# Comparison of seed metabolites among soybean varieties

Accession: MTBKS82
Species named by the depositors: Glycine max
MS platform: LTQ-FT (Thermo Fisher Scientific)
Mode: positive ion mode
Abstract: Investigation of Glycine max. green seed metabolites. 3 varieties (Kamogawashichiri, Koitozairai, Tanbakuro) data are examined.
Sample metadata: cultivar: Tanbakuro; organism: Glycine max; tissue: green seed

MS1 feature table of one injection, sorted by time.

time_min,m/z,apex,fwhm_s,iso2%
36.97,695.400,8.7e2,34,-
36.97,607.265,8.0e2,13,-
37.00,1119.644,1.7e3,79,-
37.00,1119.602,1.4e3,59,-
37.00,246.163,1.1e3,40,-
37.04,369.255,2.6e3,36,-
37.04,369.746,2.1e3,23,-
37.04,736.492,2.0e3,65,-
37.04,1104.706,1.3e3,26,-
37.04,858.573,1.1e3,27,-
37.04,756.576,9.6e2,17,-
37.08,1146.755,2.4e3,19,-
37.08,740.554,1.6e3,112,-
37.08,696.503,1.2e3,22,-
37.08,738.270,1.1e3,13,-
37.08,738.672,9.5e2,15,-
37.08,1119.876,8.4e2,13,-
37.11,709.499,1.9e3,58,-
37.11,1119.555,1.4e3,39,-
37.11,380.013,1.1e3,13,-
37.11,738.657,8.7e2,21,-
37.11,739.355,8.4e2,19,-
37.15,715.457,1.5e3,61,-
37.15,728.522,1.3e3,13,-
37.15,810.326,1.3e3,38,-
37.15,714.605,1.0e3,11,-
37.19,376.019,2.3e3,38,-
37.19,304.634,1.8e3,97,-
37.19,709.515,1.3e3,39,-
37.19,519.299,1.1e3,23,-
37.19,379.030,9.7e2,29,-
37.19,758.525,8.1e2,23,-
37.22,259.160,2.7e3,12,-
37.22,518.353,2.3e3,23,-
37.22,259.158,2.1e3,12,-
37.22,1255.825,1.7e3,12,-
37.22,518.292,1.5e3,12,-
37.22,369.765,1.1e3,12,-
37.26,726.508,2.4e3,32,-
37.26,781.572,2.0e3,25,-
37.26,696.433,1.4e3,41,-
37.26,740.572,1.2e3,38,-
37.26,1118.598,1.2e3,32,-
37.26,739.607,1.0e3,28,-
37.29,518.298,2.5e3,14,-
37.29,346.295,1.7e3,25,-
37.29,693.449,1.7e3,64,-
37.29,855.502,1.6e3,25,-
37.29,1123.712,1.4e3,42,-
37.32,378.016,2.6e3,99,-
37.32,858.551,1.6e3,10,-
37.32,304.641,1.4e3,49,-
37.32,756.537,1.3e3,69,-
37.35,857.502,2.9e3,27,-
37.35,519.338,2.7e3,27,-
37.35,697.471,2.1e3,38,-
37.35,609.266,2.0e3,315,-
37.35,376.019,1.8e3,14,-
37.35,369.231,1.7e3,92,-
37.35,359.757,1.5e3,21,-
37.35,857.571,1.5e3,66,-
37.35,1132.706,1.4e3,38,-
37.35,369.754,1.1e3,10,-
37.39,686.484,2.8e3,51,-
37.39,715.576,1.1e3,24,-
37.39,726.477,9.7e2,34,-
37.39,874.598,9.1e2,17,-
37.42,378.016,2.3e3,47,-
37.42,859.537,2.0e3,36,-
37.42,857.419,1.6e3,111,-
37.42,376.313,1.0e3,8,-
37.46,332.284,2.8e3,27,-
37.46,780.529,1.9e3,29,-
37.46,332.264,1.6e3,25,-
37.49,332.274,2.3e3,25,-
37.49,332.272,2.3e3,30,-
37.49,235.172,1.9e3,21,-
37.49,858.474,1.9e3,90,-
37.49,782.573,1.7e3,18,-
37.49,742.474,1.5e3,19,-
37.49,740.460,1.4e3,61,-
37.49,739.592,1.2e3,57,-
37.49,369.763,1.1e3,45,-
37.49,308.001,9.6e2,13,-
37.53,369.227,1.9e3,33,-
37.53,380.043,1.4e3,39,-
37.53,369.735,1.1e3,47,-
37.56,738.384,1.8e3,55,-
37.56,739.402,1.6e3,31,-
37.56,738.368,1.4e3,43,-
37.56,738.337,1.2e3,12,-
37.60,478.261,4.4e3,14,-
37.60,478.311,3.0e3,14,-
37.60,381.036,2.6e3,111,-
37.60,478.319,2.2e3,14,-
37.60,249.206,2.0e3,14,-
37.60,798.564,2.0e3,19,-
37.60,1010.503,1.8e3,31,-
37.60,376.018,1.7e3,8,-
37.60,858.502,1.6e3,69,-
37.60,739.607,1.4e3,33,-
37.60,376.052,1.1e3,54,-
37.63,1215.792,4.8e3,10,-
37.63,369.255,3.6e3,62,-
37.63,236.184,2.8e3,64,-
37.63,377.309,2.0e3,12,-
37.63,723.459,1.4e3,16,-
37.63,246.161,1.3e3,117,-
37.63,709.465,1.1e3,37,-
37.66,239.143,2.1e3,8,-
37.66,1132.706,1.8e3,27,-
37.66,1494.907,1.8e3,16,-
37.66,376.297,1.1e3,26,-
37.70,875.548,3.3e3,81,-
37.70,857.548,2.2e3,120,-
37.70,695.450,1.2e3,51,-
37.70,369.270,1.1e3,31,-
37.70,858.423,9.6e2,16,-
37.73,859.523,3.5e3,70,-
37.73,369.250,3.5e3,217,-
37.73,747.518,1.3e3,37,-
37.73,874.578,1.2e3,18,-
37.73,740.571,1.0e3,25,-
37.76,758.497,2.9e3,33,-
37.76,551.352,2.6e3,14,-
37.76,376.019,2.0e3,19,-
37.76,858.574,1.3e3,29,-
37.76,609.242,9.4e2,23,-
37.80,380.039,1.7e3,62,-
37.80,874.494,1.6e3,47,-
37.80,810.895,1.5e3,87,-
37.80,1101.578,1.5e3,163,-
37.80,378.053,1.2e3,21,-
37.80,739.591,1.2e3,17,-
37.80,1132.835,1.1e3,23,-
37.83,738.571,3.8e3,64,-
37.83,738.399,3.0e3,73,-
37.83,597.488,2.6e3,25,-
37.83,857.470,2.6e3,83,-
37.83,711.497,2.5e3,18,-
37.83,1476.009,2.1e3,39,-
37.83,780.585,2.0e3,56,-
37.83,857.446,1.6e3,116,-
37.83,709.516,1.1e3,14,-
37.83,235.187,1.0e3,62,-
37.87,738.417,3.0e3,210,-
37.87,810.962,1.6e3,17,-
37.87,246.164,1.3e3,29,-
37.87,714.573,1.2e3,10,-
37.87,1102.792,1.2e3,68,-
37.90,738.352,1.3e3,66,-
37.94,540.613,3.1e3,33,-
37.94,609.269,2.1e3,21,-
37.94,1132.791,1.1e3,19,-
37.97,369.256,2.8e3,17,-
37.97,738.399,2.8e3,27,-
37.97,573.304,2.7e3,14,-
37.97,703.510,1.6e3,33,-
37.97,369.274,1.3e3,55,-
37.97,728.524,1.3e3,12,-
37.97,757.570,1.2e3,17,-
38.01,798.565,1.7e3,17,-
38.01,756.594,1.5e3,76,-
38.01,369.269,1.4e3,10,-
38.01,1139.741,1.1e3,81,-
38.01,810.350,1.1e3,14,-
38.04,369.263,2.0e3,12,-
38.04,376.019,1.9e3,10,-
38.04,626.279,1.3e3,23,-
38.07,738.643,1.5e3,33,-
38.11,518.336,3.4e3,14,-
38.11,1141.660,3.1e3,148,-
38.11,518.306,2.9e3,14,-
38.11,518.313,2.2e3,24,-
38.11,369.231,2.1e3,68,-
38.11,1101.786,1.9e3,117,-
38.11,518.287,1.1e3,8,-
38.14,532.367,3.4e3,14,-
38.14,515.350,2.7e3,12,-
38.14,248.654,2.7e3,12,-
38.14,497.336,2.6e3,16,-
38.14,498.280,2.3e3,10,-
38.14,369.752,2.2e3,74,-
38.14,257.657,2.1e3,10,-
38.14,1102.756,2.0e3,101,-
38.14,515.291,1.8e3,25,-
38.14,516.288,1.8e3,14,-
38.14,353.273,1.6e3,18,-
38.14,553.277,1.4e3,14,-
38.14,858.503,1.2e3,14,-
38.17,1252.776,4.7e3,16,31
38.17,248.651,4.5e3,12,-
38.17,1118.776,3.5e3,119,-
38.17,257.659,3.0e3,8,-
38.17,739.572,2.7e3,75,-
38.17,1209.783,2.6e3,10,-
38.17,1046.591,2.5e3,12,-
38.17,781.517,2.3e3,176,-
38.17,353.260,2.2e3,10,-
38.17,248.659,2.2e3,10,-
38.17,1124.713,2.1e3,20,-
38.17,390.267,1.7e3,43,-
38.17,1123.711,1.6e3,24,-
38.17,1102.538,1.5e3,41,-
38.17,304.638,1.3e3,148,-
38.17,739.609,1.1e3,47,-
38.21,515.310,4.9e3,14,-
38.21,574.359,4.4e3,12,-
38.21,378.038,4.4e3,35,-
38.21,248.656,3.4e3,14,-
38.21,1123.593,2.7e3,14,-
38.21,1252.719,2.6e3,16,-
38.21,1104.706,2.6e3,22,-
38.21,380.038,1.6e3,53,-
38.21,515.295,1.6e3,8,-
38.21,1133.706,1.5e3,24,-
38.21,497.270,1.4e3,14,-
38.21,738.368,1.3e3,41,-
38.24,378.015,2.3e3,8,-
38.24,1118.547,2.3e3,20,-
38.27,738.571,3.6e3,29,-
38.27,1139.574,1.1e3,19,-
38.31,875.548,3.0e3,41,-
38.31,738.557,3.0e3,10,-
38.31,369.231,1.7e3,15,-
38.35,1118.638,3.4e3,153,-
38.35,377.041,2.6e3,99,-
38.35,780.607,2.1e3,31,-
38.35,478.279,1.5e3,10,-
38.35,1123.609,1.4e3,15,-
38.38,738.589,2.3e3,27,-
38.38,478.305,1.4e3,15,-
38.38,858.552,1.3e3,23,-
38.38,857.570,1.2e3,25,-
38.41,379.038,3.4e3,99,-
38.41,376.032,2.3e3,330,-
38.41,780.587,2.2e3,90,-
38.41,723.460,2.0e3,41,-
38.41,1140.619,1.2e3,23,-
38.45,369.255,3.8e3,19,-
38.45,810.876,1.9e3,47,-
38.45,378.031,1.7e3,15,-
38.45,709.446,1.5e3,78,-
38.45,695.399,1.0e3,8,-
38.48,738.573,3.4e3,31,-
38.48,858.474,1.7e3,70,-
38.48,1102.532,1.3e3,19,-
38.48,369.269,1.1e3,23,-
38.52,739.457,4.6e3,219,-
38.52,739.436,4.6e3,232,-
38.52,857.502,2.2e3,12,-
38.52,1118.861,1.6e3,37,-
38.55,739.420,1.7e3,62,-
38.55,1119.629,1.4e3,13,-
38.55,810.390,1.2e3,21,-
38.55,609.243,1.1e3,41,-
38.59,378.039,3.1e3,8,-
38.59,369.757,1.5e3,31,-
38.62,780.514,4.3e3,250,-
38.62,780.472,3.2e3,172,-
38.62,378.016,2.8e3,21,-
38.62,740.538,2.6e3,51,-
38.62,781.497,2.1e3,90,-
38.62,597.488,1.9e3,43,-
38.62,369.261,1.9e3,92,-
38.62,1118.580,1.3e3,19,-
38.66,1139.702,1.9e3,57,-
38.66,740.575,1.4e3,18,-
38.66,1120.652,1.1e3,18,-
38.69,695.447,1.2e3,14,-
38.69,369.269,1.1e3,22,-
38.69,520.350,9.5e2,12,-
38.72,784.513,1.8e3,33,-
38.72,740.553,1.6e3,110,-
38.72,380.022,1.6e3,88,-
38.72,738.337,1.2e3,65,-
38.72,235.169,1.2e3,36,-
38.72,559.362,1.2e3,16,-
38.76,738.400,2.6e3,99,-
38.76,515.341,2.5e3,14,-
38.76,738.605,2.2e3,138,-
38.76,532.329,2.0e3,10,-
38.76,761.448,1.7e3,12,-
38.76,738.386,1.7e3,53,-
38.76,756.483,1.2e3,24,-
38.76,380.042,1.1e3,27,-
38.76,715.484,1.1e3,16,-
38.79,515.333,3.4e3,12,-
38.79,369.238,1.2e3,41,-
38.83,369.227,1.7e3,51,-
38.86,369.747,2.7e3,154,-
38.86,738.621,1.5e3,144,-
38.86,1118.601,1.4e3,37,-
38.86,369.734,1.3e3,32,-
38.86,738.268,1.1e3,36,-
38.89,741.517,3.4e3,166,-
38.89,781.572,3.2e3,196,-
38.89,1139.559,1.3e3,20,-
38.89,1139.739,1.1e3,8,-
38.89,609.319,9.2e2,33,-
38.93,609.267,2.0e3,18,-
38.93,781.531,1.8e3,68,-
38.93,266.233,1.7e3,127,-
38.93,1119.554,1.6e3,18,-
38.93,1102.535,1.2e3,16,-
38.93,695.418,9.6e2,30,-
38.93,740.439,8.8e2,8,-
38.96,376.019,2.1e3,35,-
38.96,727.482,2.0e3,12,-
38.96,304.641,1.3e3,43,-
38.96,695.448,1.1e3,32,-
38.96,738.320,1.1e3,57,-
38.99,810.327,1.0e3,25,-
38.99,599.387,8.5e2,14,-
39.03,738.574,3.4e3,75,-
39.03,609.295,3.3e3,72,-
39.03,857.474,1.4e3,47,-
39.03,739.624,9.4e2,14,-
39.06,369.255,3.6e3,28,-
39.06,728.523,2.2e3,20,-
39.06,872.529,2.1e3,37,-
39.06,381.036,1.7e3,14,-
39.06,756.577,1.4e3,60,-
39.06,369.274,1.3e3,87,-
39.06,369.238,1.3e3,50,-
39.06,610.261,1.2e3,65,-
39.06,1102.582,9.6e2,30,-
39.06,739.369,7.8e2,20,-
39.09,1118.776,3.5e3,101,-
39.09,378.038,3.4e3,10,-
39.09,738.557,2.8e3,43,-
39.09,615.404,2.0e3,22,-
39.09,695.482,1.8e3,20,-
39.09,781.475,1.8e3,80,-
39.09,559.353,1.7e3,124,-
39.09,718.474,1.6e3,26,-
39.09,723.461,1.3e3,46,-
39.09,756.595,9.9e2,20,-
39.13,1476.009,2.5e3,29,-
39.13,1140.617,1.7e3,75,-
39.13,810.394,1.6e3,56,-
39.13,246.157,9.4e2,16,-
39.13,246.164,9.1e2,34,-
39.13,379.029,8.7e2,14,-
39.16,855.503,3.3e3,28,-
39.16,369.757,1.2e3,27,-
39.16,811.377,1.1e3,27,-
39.16,810.486,7.8e2,16,-
39.20,379.038,3.6e3,77,-
39.20,1119.691,3.4e3,33,-
39.20,780.589,2.8e3,131,-
39.20,849.513,2.1e3,50,-
39.20,539.632,1.7e3,20,-
39.20,738.639,1.3e3,34,-
39.20,780.453,1.2e3,91,-
39.20,738.352,1.2e3,53,-
39.20,738.284,1.0e3,16,-
39.23,1139.614,1.8e3,44,-
39.23,376.048,1.8e3,109,-
39.23,609.267,1.7e3,42,-
39.26,780.494,3.0e3,232,-
39.26,695.432,2.2e3,112,-
39.26,739.402,1.6e3,76,-
39.26,727.493,1.3e3,25,-
39.26,369.270,1.3e3,31,-
39.26,1123.762,1.3e3,27,-
39.30,739.588,1.3e3,72,-
39.30,1147.759,1.3e3,20,-
39.30,738.659,9.7e2,16,-
39.33,540.612,3.4e3,10,-
39.33,391.284,1.8e3,33,-
39.33,1123.740,9.2e2,14,-
39.37,378.039,3.2e3,10,-
39.37,1494.911,2.3e3,94,-
39.37,378.016,2.3e3,73,-
39.37,1139.570,1.5e3,79,-
39.37,378.046,1.4e3,14,-
39.40,740.489,1.5e3,16,-
39.40,695.499,1.3e3,112,-
39.40,742.535,1.1e3,46,-
39.40,369.239,1.0e3,16,-
39.40,740.572,9.4e2,19,-
39.40,236.180,8.5e2,23,-
39.43,509.288,4.1e3,16,-
39.43,810.942,1.3e3,100,-
39.47,540.947,3.2e3,48,-
39.47,761.498,1.5e3,67,-
39.47,696.435,1.3e3,44,-
39.47,369.763,9.7e2,39,-
39.47,709.516,8.0e2,15,-
39.50,1120.694,1.4e3,19,-
39.50,739.593,1.2e3,43,-
39.50,696.454,8.9e2,18,-
39.54,782.560,3.4e3,138,-
39.54,609.267,2.3e3,59,-
39.54,781.531,1.6e3,23,-
39.54,798.565,1.3e3,23,-
39.54,685.468,9.0e2,17,-
39.57,1125.684,2.1e3,156,-
39.61,685.448,1.4e3,58,-
